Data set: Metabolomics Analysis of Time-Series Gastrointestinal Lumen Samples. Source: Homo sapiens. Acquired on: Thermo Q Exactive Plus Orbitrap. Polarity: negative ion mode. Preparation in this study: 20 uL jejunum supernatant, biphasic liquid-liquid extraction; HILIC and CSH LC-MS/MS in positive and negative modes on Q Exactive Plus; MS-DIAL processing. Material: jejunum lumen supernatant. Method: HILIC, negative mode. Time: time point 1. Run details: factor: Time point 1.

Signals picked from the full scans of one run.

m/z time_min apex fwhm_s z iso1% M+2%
91.0020 9.48 8.6e5 7 - - -
231.9304 9.49 2.7e6 11 - - -
78.9574 9.49 9.3e5 3 - - -
187.9404 9.49 8.5e5 11 1 2 3
194.9451 9.49 7.0e5 6 - - -
191.0183 9.49 6.5e5 9 - - -
96.9680 9.49 2.5e6 3 - - -
235.0559 9.52 1.7e6 3 1 9 2
96.9680 9.57 1.7e6 2 - - -
91.0021 9.57 9.2e5 2 - - -
78.9574 9.57 6.1e5 3 - - -
96.9680 9.58 1.6e6 1 - - -
159.0920 9.58 8.0e5 1 - - -
135.0474 9.60 8.2e6 21 1 5 2
180.1468 9.60 2.2e6 3 1 6 1
175.0969 9.61 9.7e5 3 1 6 -
193.0339 9.64 2.7e6 15 - - -
159.0920 9.67 2.4e6 10 1 7 1
91.0021 9.68 9.1e5 85 - - -
112.9840 9.79 5.9e5 5 - - -
112.9840 9.82 5.9e5 1 - - -
112.9840 9.86 6.0e5 2 - - -
112.9840 9.87 6.2e5 2 - - -
135.0474 9.89 9.3e5 2 - - -
135.0474 9.91 9.8e5 5 - - -
333.0580 9.92 5.8e5 2 1 11 3
112.9840 9.97 6.6e5 5 - - -
112.9840 9.99 6.8e5 2 - - -
191.0547 10.02 2.1e6 12 1 7 1
96.9584 10.05 2.9e6 1 1 0 10
96.9585 10.06 5.7e6 2 1 0 5
194.9261 10.06 1.1e6 2 - - -
216.9081 10.06 6.2e5 2 - - -
96.9584 10.07 6.7e6 1 1 0 4
135.0474 10.08 6.3e5 1 - - -
158.9770 10.10 1.1e6 1 - - -
158.9770 10.12 4.4e6 3 1 12 14
272.9580 10.12 1.1e6 2 1 27 26
112.9840 10.23 5.7e5 6 - - -
158.9770 10.25 9.4e5 3 - - -
112.9840 10.28 6.1e5 4 - - -
112.9840 10.30 5.9e5 2 - - -
112.9840 10.35 5.9e5 2 - - -
191.0547 10.36 2.7e6 15 1 7 1
112.9840 10.36 6.2e5 5 - - -
174.9546 10.46 8.6e6 18 - - -
304.9129 10.46 1.2e6 15 1 6 2
146.9370 10.66 5.9e5 2 - - -
146.9370 10.71 5.7e5 2 - - -
146.9370 10.76 6.1e5 3 - - -
146.9370 10.78 6.0e5 1 - - -
146.9370 10.89 6.7e5 4 - - -
146.9370 10.95 6.9e5 5 - - -
146.9370 11.02 7.0e5 4 - - -
146.9370 11.04 6.9e5 1 - - -
146.9370 11.09 6.8e5 2 - - -
146.9370 11.14 6.7e5 1 - - -
162.8376 11.15 5.9e5 4 - - -
146.9370 11.16 6.8e5 1 - - -
146.9370 11.18 6.9e5 1 - - -
146.9370 11.21 7.1e5 2 - - -
162.8376 11.21 5.8e5 3 - - -
146.9370 11.28 7.0e5 4 - - -
146.9370 11.30 7.0e5 2 - - -
162.8375 11.30 6.7e5 2 - - -
162.8376 11.33 6.5e5 3 - - -
146.9370 11.34 7.2e5 2 - - -
146.9370 11.37 7.1e5 2 - - -
162.8375 11.37 6.3e5 1 - - -
162.8375 11.40 7.3e5 3 - - -
162.8375 11.44 7.3e5 1 - - -
146.9370 11.47 7.6e5 2 - - -
162.8375 11.47 6.9e5 2 - - -
146.9370 11.54 7.5e5 2 - - -
162.8376 11.54 7.4e5 4 - - -
146.9370 11.59 7.7e5 3 - - -
91.0021 11.64 8.6e5 43 - - -
146.9370 11.66 7.7e5 3 - - -
162.8376 11.70 8.0e5 7 - - -
180.9720 11.73 1.2e6 34 1 4 -
178.9763 11.73 9.4e5 33 1 4 -
162.8376 11.73 8.1e5 4 - - -
146.9370 11.73 8.0e5 4 - - -
256.9541 11.73 7.0e5 41 - - -
230.9547 11.73 6.8e5 41 - - -
206.9714 11.73 6.2e5 34 1 5 2
146.9370 11.75 8.2e5 2 1 3 -
190.9271 11.77 9.9e5 146 - - -
146.9370 11.81 7.8e5 2 - - -
162.8376 11.81 8.5e5 3 - - -
146.9370 11.86 7.8e5 3 - - -
146.9370 11.91 7.5e5 3 - - -
162.8376 11.96 1.0e6 9 - - -
146.9370 11.98 7.3e5 2 - - -
162.8376 11.99 1.2e6 5 - - -
91.0021 11.99 8.8e5 27 - - -
132.8663 11.99 5.7e5 162 - - -
162.8375 12.07 1.2e6 1 - - -
146.9370 12.10 6.8e5 2 - - -
162.8376 12.11 1.3e6 2 - - -
91.0021 12.15 8.5e5 10 - - -
162.8376 12.17 1.3e6 5 - - -
146.9370 12.21 6.1e5 2 - - -
146.9370 12.26 6.1e5 3 - - -
162.8376 12.27 1.1e6 3 - - -
112.9840 12.28 7.0e5 11 - - -
162.8376 12.31 1.0e6 2 - - -
146.9370 12.31 5.7e5 4 - - -
112.9840 12.31 7.2e5 2 - - -
91.0021 12.33 8.4e5 2 - - -
146.9371 12.38 5.7e5 2 - - -
162.8376 12.39 1.1e6 5 - - -
112.9840 12.40 7.7e5 4 - - -
162.8376 12.41 1.1e6 2 - - -
112.9840 12.41 7.8e5 2 - - -
162.8376 12.45 1.1e6 2 - - -
112.9840 12.46 7.8e5 1 - - -
162.8376 12.47 1.0e6 2 - - -
162.8376 12.51 9.6e5 2 - - -
162.8376 12.57 1.2e6 3 - - -
112.9840 12.60 8.4e5 11 - - -
162.8376 12.68 1.2e6 8 - - -
162.8376 12.71 1.4e6 2 - - -
91.0021 12.71 8.8e5 29 - - -
112.9840 12.72 8.7e5 6 - - -
112.9841 12.75 8.1e5 2 - - -
162.8376 12.78 1.3e6 3 - - -
162.8376 12.79 1.3e6 1 - - -
160.8406 12.79 1.6e6 126 - - -
91.0021 12.83 8.8e5 2 - - -
112.9840 12.85 8.6e5 1 - - -
91.0021 12.85 8.3e5 1 - - -
112.9840 12.88 8.8e5 1 - - -
112.9840 12.90 9.1e5 2 - - -
162.8376 12.90 1.1e6 1 - - -
112.9841 12.92 8.4e5 2 - - -
162.8376 12.93 1.2e6 2 - - -
91.0021 12.94 9.0e5 4 - - -
162.8376 12.95 1.2e6 1 - - -
162.8376 12.96 1.3e6 1 - - -
162.8376 12.99 1.3e6 1 - - -
162.8376 13.01 1.2e6 2 - - -
112.9840 13.01 9.2e5 3 - - -
91.0021 13.01 9.1e5 5 - - -
162.8376 13.03 1.3e6 1 - - -
112.9840 13.06 9.1e5 2 - - -
91.0021 13.08 8.3e5 2 - - -
91.0021 13.14 8.8e5 3 - - -
112.9840 13.17 8.8e5 3 - - -
162.8376 13.18 1.4e6 9 - - -
91.0021 13.19 9.0e5 2 - - -
112.9840 13.21 8.8e5 4 - - -
162.8376 13.25 1.4e6 3 - - -
91.0021 13.26 8.9e5 10 - - -
162.8376 13.30 1.3e6 4 - - -
162.8376 13.34 1.3e6 2 - - -
162.8376 13.40 1.3e6 9 - - -
91.0021 13.41 8.8e5 4 - - -
112.9841 13.44 8.1e5 1 - - -
162.8376 13.52 1.0e6 1 - - -
91.0021 13.57 9.2e5 26 - - -
162.8379 13.72 8.8e5 1 - - -
112.9840 13.81 6.6e5 5 - - -
91.0021 13.89 9.2e5 1 - - -
112.9841 13.90 6.2e5 2 - - -
91.0021 13.92 9.1e5 3 - - -
162.8376 13.94 7.4e5 5 - - -
116.9269 13.97 5.6e5 1 - - -
162.8376 13.99 6.5e5 5 - - -
112.9840 13.99 6.3e5 4 - - -
116.9269 14.01 5.9e5 2 - - -
116.9269 14.02 5.8e5 1 - - -
112.9840 14.03 5.9e5 3 - - -
91.0021 14.04 9.4e5 7 - - -
116.9269 14.05 5.8e5 1 - - -
116.9269 14.06 6.1e5 1 - - -
91.0021 14.09 9.2e5 3 - - -
116.9269 14.10 6.2e5 2 - - -
116.9270 14.11 6.2e5 1 - - -
116.9269 14.13 6.6e5 2 - - -
91.0021 14.14 8.8e5 2 - - -
112.9840 14.14 5.8e5 2 - - -
91.0021 14.16 9.5e5 4 - - -
116.9269 14.22 7.0e5 4 - - -
91.0021 14.24 9.3e5 2 - - -
116.9269 14.25 7.4e5 2 - - -
116.9269 14.28 7.3e5 1 - - -
91.0021 14.28 8.9e5 1 - - -
116.9269 14.30 7.7e5 1 - - -
91.0021 14.30 9.7e5 3 - - -
116.9269 14.32 7.7e5 2 - - -
100.9320 14.33 6.2e5 3 - - -
91.0021 14.35 9.2e5 2 - - -
100.9320 14.35 7.1e5 2 - - -
116.9269 14.36 8.2e5 2 - - -
100.9320 14.40 8.4e5 2 - - -
91.0021 14.40 9.0e5 2 - - -
116.9269 14.40 8.4e5 2 - - -
100.9320 14.42 8.8e5 1 - - -
116.9269 14.42 8.4e5 1 - - -
